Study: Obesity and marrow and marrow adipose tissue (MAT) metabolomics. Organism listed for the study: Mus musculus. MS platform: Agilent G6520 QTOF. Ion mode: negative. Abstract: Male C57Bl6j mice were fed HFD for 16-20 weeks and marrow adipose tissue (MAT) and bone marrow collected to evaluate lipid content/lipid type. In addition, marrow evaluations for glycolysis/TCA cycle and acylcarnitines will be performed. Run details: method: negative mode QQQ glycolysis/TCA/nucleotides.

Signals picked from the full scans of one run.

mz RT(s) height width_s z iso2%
177.0 1019 3.1e2 8 - -
275.1 1019 2.8e2 5 - -
145.0 1020 5.0e2 12 - -
201.1 1020 3.3e2 18 - -
533.3 1020 2.7e2 9 - -
339.0 1021 8.2e2 37 - -
372.1 1021 3.2e2 9 - -
294.9 1022 9.9e2 31 - -
272.9 1022 6.1e2 36 - -
177.0 1022 5.8e2 5 - -
397.9 1022 5.6e2 35 - -
253.0 1022 5.4e2 32 - -
499.3 1022 5.4e2 78 - -
293.9 1023 9.1e2 32 - -
418.2 1023 6.6e2 51 - -
412.8 1023 5.3e2 38 - -
527.3 1023 5.3e2 53 - -
591.3 1023 4.8e2 26 - -
434.3 1023 4.5e2 39 - -
681.3 1023 3.2e2 11 - -
132.9 1023 2.9e2 9 - -
529.3 1024 7.8e2 45 - -
161.0 1024 5.7e2 14 - -
316.0 1024 5.4e2 12 - -
416.3 1024 5.0e2 39 - -
444.9 1024 3.8e2 10 - -
248.0 1024 3.8e2 15 - -
490.8 1024 3.6e2 25 - -
360.1 1024 3.3e2 28 - -
665.3 1024 3.0e2 11 - -
181.0 1025 9.2e2 12 - -
403.0 1025 7.1e2 33 - -
189.1 1025 4.5e2 12 - -
317.1 1025 4.1e2 8 - -
155.9 1025 4.0e2 17 - -
288.1 1025 3.8e2 5 - -
511.3 1025 3.7e2 41 - -
403.2 1025 3.7e2 6 - -
297.8 1025 3.0e2 5 - -
111.0 1026 4.6e2 11 - -
344.0 1026 4.6e2 12 - -
435.3 1026 4.1e2 28 - -
729.4 1026 3.3e2 8 - -
579.3 1027 5.3e2 51 - -
251.0 1027 5.3e2 12 - -
331.1 1027 4.8e2 28 - -
673.3 1028 6.0e2 62 - -
474.8 1028 5.7e2 38 - -
398.9 1028 3.3e2 30 - -
311.9 1029 9.6e2 38 - -
358.2 1029 3.5e2 8 - -
257.9 1030 8.2e2 19 - -
572.1 1030 5.5e2 13 - -
380.9 1030 3.7e2 12 - -
401.2 1030 3.0e2 11 - -
471.9 1031 6.4e2 24 - -
543.3 1031 2.9e2 15 - -
267.0 1032 8.0e2 9 - -
196.0 1032 5.7e2 5 - -
545.3 1032 3.8e2 17 - -
169.0 1033 8.2e2 8 - -
136.9 1033 5.6e2 10 - -
253.1 1033 4.6e2 29 - -
275.0 1034 6.3e2 6 - -
729.4 1034 2.9e2 6 - -
586.1 1035 8.2e2 9 - -
540.1 1035 5.0e2 13 - -
542.1 1035 4.6e2 12 - -
500.3 1035 4.3e2 31 - -
375.2 1035 3.5e2 16 - -
514.3 1035 3.3e2 42 - -
392.9 1036 5.1e2 12 - -
315.0 1037 6.3e2 26 - -
313.9 1037 3.9e2 31 - -
475.3 1037 3.9e2 8 - -
136.0 1037 3.5e2 12 - -
458.2 1038 4.7e2 31 - -
276.9 1038 3.9e2 9 - -
387.0 1038 3.4e2 7 - -
257.9 1039 7.1e2 9 - -
155.0 1039 4.9e2 6 - -
395.9 1039 3.5e2 16 - -
699.4 1039 2.7e2 4 - -
278.0 1040 8.1e2 8 - -
158.9 1040 4.1e2 6 - -
316.0 1040 4.1e2 14 - -
236.0 1041 8.6e2 13 - -
241.0 1041 7.1e2 13 - -
135.0 1041 6.6e2 10 - -
332.0 1041 5.1e2 21 - -
319.0 1041 5.0e2 8 - -
311.2 1042 5.9e2 19 - -
585.1 1042 4.5e2 10 - -
269.2 1043 4.5e2 7 - -
115.1 1043 3.6e2 11 - -
116.1 1044 5.8e2 13 - -
74.0 1044 5.2e2 14 - -
727.4 1044 3.5e2 8 - -
591.3 1044 3.4e2 5 - -
177.0 1045 4.2e2 5 - -
